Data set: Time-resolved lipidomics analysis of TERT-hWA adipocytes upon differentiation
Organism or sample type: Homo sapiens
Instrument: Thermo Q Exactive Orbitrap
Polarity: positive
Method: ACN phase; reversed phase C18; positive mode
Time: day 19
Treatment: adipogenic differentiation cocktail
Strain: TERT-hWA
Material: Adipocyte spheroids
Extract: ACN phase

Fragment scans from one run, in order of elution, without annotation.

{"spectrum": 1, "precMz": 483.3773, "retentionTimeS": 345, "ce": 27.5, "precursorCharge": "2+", "x": [71.0863,85.1019,87.0448,89.0604,133.0863,149.1178,177.1125,199.1258,283.1763,284.1789], "I": [180,151,79,982,999,115,377,79,173,81]}

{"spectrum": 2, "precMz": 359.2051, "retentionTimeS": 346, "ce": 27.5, "x": [91.0549,96.9223,97.0066,97.0099,149.0238,164.9209,222.8794,228.9044,232.9082,341.2118], "I": [68,48,286,72,44,999,703,66,143,125]}

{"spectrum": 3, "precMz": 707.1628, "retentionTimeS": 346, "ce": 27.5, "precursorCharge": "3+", "x": [157.1225,175.1335,184.0867,184.5883,233.1751,283.1453,327.1344,385.1763,443.2198,501.2614], "I": [365,860,762,197,654,325,999,249,409,247]}

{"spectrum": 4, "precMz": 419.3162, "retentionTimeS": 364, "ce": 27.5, "x": [57.0708,71.0864,85.1019,127.1486,149.0237,167.0345,191.0709,209.0815,251.0475,307.1101], "I": [397,999,531,35,566,47,74,111,36,42]}

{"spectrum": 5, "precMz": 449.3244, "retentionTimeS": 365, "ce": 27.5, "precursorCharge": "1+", "x": [59.0612,97.0063,128.9541,164.9211,185.0630,199.9059,254.7912,306.8524,408.1811,449.3243], "I": [199,251,301,161,91,129,101,240,99,999]}

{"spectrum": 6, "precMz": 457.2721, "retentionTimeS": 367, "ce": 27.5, "x": [80.9487,87.8876,97.0077,97.1020,139.8681,164.9211,169.8832,184.0293,317.6971,457.2766], "I": [135,144,999,139,139,284,147,147,155,914]}

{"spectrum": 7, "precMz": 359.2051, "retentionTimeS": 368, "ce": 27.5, "x": [80.9486,91.0548,96.9224,97.0080,126.9881,164.9209,222.8796,232.9084,328.9697,341.2121], "I": [53,63,80,91,35,999,544,155,39,62]}

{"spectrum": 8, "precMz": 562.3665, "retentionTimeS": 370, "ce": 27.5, "x": [97.0061,164.9208,222.8797,232.9086,290.8670,300.8958,358.8557,363.1733,419.2355,489.2765], "I": [203,298,363,999,776,670,273,775,331,264]}

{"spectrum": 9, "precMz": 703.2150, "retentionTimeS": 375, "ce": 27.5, "x": [91.0581,158.9646,223.0637,226.9520,285.0100,299.0624,355.0706,356.0712,359.0291,360.0301], "I": [330,223,185,999,186,227,327,367,271,252]}

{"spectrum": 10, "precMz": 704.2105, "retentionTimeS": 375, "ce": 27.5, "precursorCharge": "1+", "x": [65.9965,91.0580,223.0642,285.0096,299.0631,355.0705,356.0706,357.0678,359.0300,361.0267], "I": [954,999,498,349,417,722,447,864,424,545]}

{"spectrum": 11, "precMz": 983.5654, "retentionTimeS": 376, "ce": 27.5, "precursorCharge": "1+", "x": [90.9774,97.0076,226.9522,496.4933,581.0991,638.2037,720.8953,886.5789,946.2339,983.5647], "I": [50,94,76,27,31,27,31,30,34,999]}

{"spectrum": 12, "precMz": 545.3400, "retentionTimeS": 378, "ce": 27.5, "x": [97.0060,251.0470,307.1099,363.1726,367.1669,419.2349,423.2305,433.2148,479.2924,489.2771], "I": [67,65,277,999,77,203,251,100,68,63]}

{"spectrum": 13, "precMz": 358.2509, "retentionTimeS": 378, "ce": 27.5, "x": [91.0550,97.0079,149.0238,164.9209,215.0836,222.8795,232.9082,256.1223,271.1459,275.1411], "I": [999,398,438,946,590,692,182,117,119,156]}

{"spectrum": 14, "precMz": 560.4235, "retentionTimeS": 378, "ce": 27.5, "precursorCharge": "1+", "x": [66.0035,90.9773,97.0083,102.1283,149.8180,220.9353,288.9226,356.0721,457.4323,496.8105], "I": [375,48,107,999,32,42,93,31,34,31]}

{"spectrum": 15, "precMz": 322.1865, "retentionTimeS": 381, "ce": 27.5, "x": [77.0479,77.8857,89.0602,97.0056,97.0089,154.1659,157.0497,187.0966,229.2419,299.0626], "I": [394,328,430,999,940,327,600,485,439,459]}

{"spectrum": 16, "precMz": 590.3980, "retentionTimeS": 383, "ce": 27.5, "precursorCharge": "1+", "x": [66.0127,66.0145,97.0088,307.1106,363.1725,419.2363,423.2316,475.2991,479.2949,489.2775], "I": [152,959,197,203,999,660,202,150,166,440]}

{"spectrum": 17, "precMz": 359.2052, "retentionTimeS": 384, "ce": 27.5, "x": [73.0292,91.0547,96.9225,97.0069,139.0734,164.9209,222.8796,232.9088,250.1650,341.2105], "I": [59,57,70,110,32,999,693,157,38,63]}

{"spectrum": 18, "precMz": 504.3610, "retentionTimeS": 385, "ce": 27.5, "x": [97.0086,164.9211,232.9083,291.1153,300.8955,347.1777,403.2401,407.2355,459.3036,463.2981], "I": [58,102,333,138,135,999,318,176,41,128]}

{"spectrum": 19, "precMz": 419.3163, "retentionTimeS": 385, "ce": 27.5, "x": [57.0708,71.0864,85.1019,97.0082,127.1487,149.0237,167.0342,191.0706,209.0813], "I": [431,999,587,32,33,615,68,77,112]}

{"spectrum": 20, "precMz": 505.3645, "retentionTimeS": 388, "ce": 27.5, "x": [80.9486,90.9773,97.0074,164.9212,216.9236,232.9084,300.8963,347.1768,348.1809,404.2437], "I": [308,225,301,428,284,999,443,503,885,274]}

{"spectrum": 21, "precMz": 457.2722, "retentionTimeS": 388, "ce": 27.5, "x": [66.0769,80.9485,97.0056,97.0086,164.9210,218.0104,340.2358,381.0903,389.0558,457.2773], "I": [92,109,232,163,145,110,103,110,96,999]}

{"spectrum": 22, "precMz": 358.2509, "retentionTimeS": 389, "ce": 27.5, "x": [66.0767,91.0549,97.0081,149.0238,164.9210,215.0835,222.8796,232.9092,275.1416,350.1787], "I": [999,891,280,365,740,616,582,104,163,107]}

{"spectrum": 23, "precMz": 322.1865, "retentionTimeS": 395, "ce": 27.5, "x": [57.0707,80.9486,97.0068,105.9365,128.9539,157.0501,159.1807,187.0968,207.1848,292.8168], "I": [314,428,999,289,533,639,325,561,314,328]}

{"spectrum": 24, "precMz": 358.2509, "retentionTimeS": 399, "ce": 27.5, "x": [87.0448,91.0549,97.0078,139.8458,149.0236,164.9211,191.0711,215.0839,222.8796,275.1408], "I": [134,999,473,129,440,882,115,603,395,125]}

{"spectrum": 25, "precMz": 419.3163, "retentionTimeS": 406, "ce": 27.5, "x": [57.0708,71.0864,85.1019,97.0082,149.0237,164.9209,167.0344,191.0707,209.0812], "I": [427,999,595,51,759,46,72,103,147]}

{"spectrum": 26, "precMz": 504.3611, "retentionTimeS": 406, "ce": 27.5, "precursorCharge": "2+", "x": [97.0065,164.9212,232.9084,300.8957,347.1778,392.2074,403.2405,407.2360,459.3026,463.2986], "I": [222,213,878,787,999,501,692,312,269,213]}

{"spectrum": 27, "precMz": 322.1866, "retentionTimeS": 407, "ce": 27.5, "x": [50.9287,97.0065,97.0092,128.9539,143.0710,151.0964,183.9011,184.1877,187.0967,293.0487], "I": [406,816,727,887,484,451,413,437,999,520]}

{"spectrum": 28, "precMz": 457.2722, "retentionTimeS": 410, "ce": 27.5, "x": [65.8999,65.9019,80.9486,97.0087,164.9209,179.1187,286.2785,408.2906,413.1453,457.2781], "I": [999,364,215,328,128,114,121,119,139,827]}

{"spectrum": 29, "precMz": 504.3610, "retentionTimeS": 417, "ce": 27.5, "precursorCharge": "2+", "x": [96.9224,164.9208,232.9082,300.8959,347.1776,368.8833,403.2403,407.2355,459.3027,463.2977], "I": [139,196,999,815,820,153,443,179,190,214]}

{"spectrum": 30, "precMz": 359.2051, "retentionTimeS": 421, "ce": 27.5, "x": [57.0708,80.9486,91.0550,94.9220,97.0069,164.9209,209.8608,222.8796,232.9080,253.8042], "I": [35,55,40,35,100,999,38,603,209,41]}
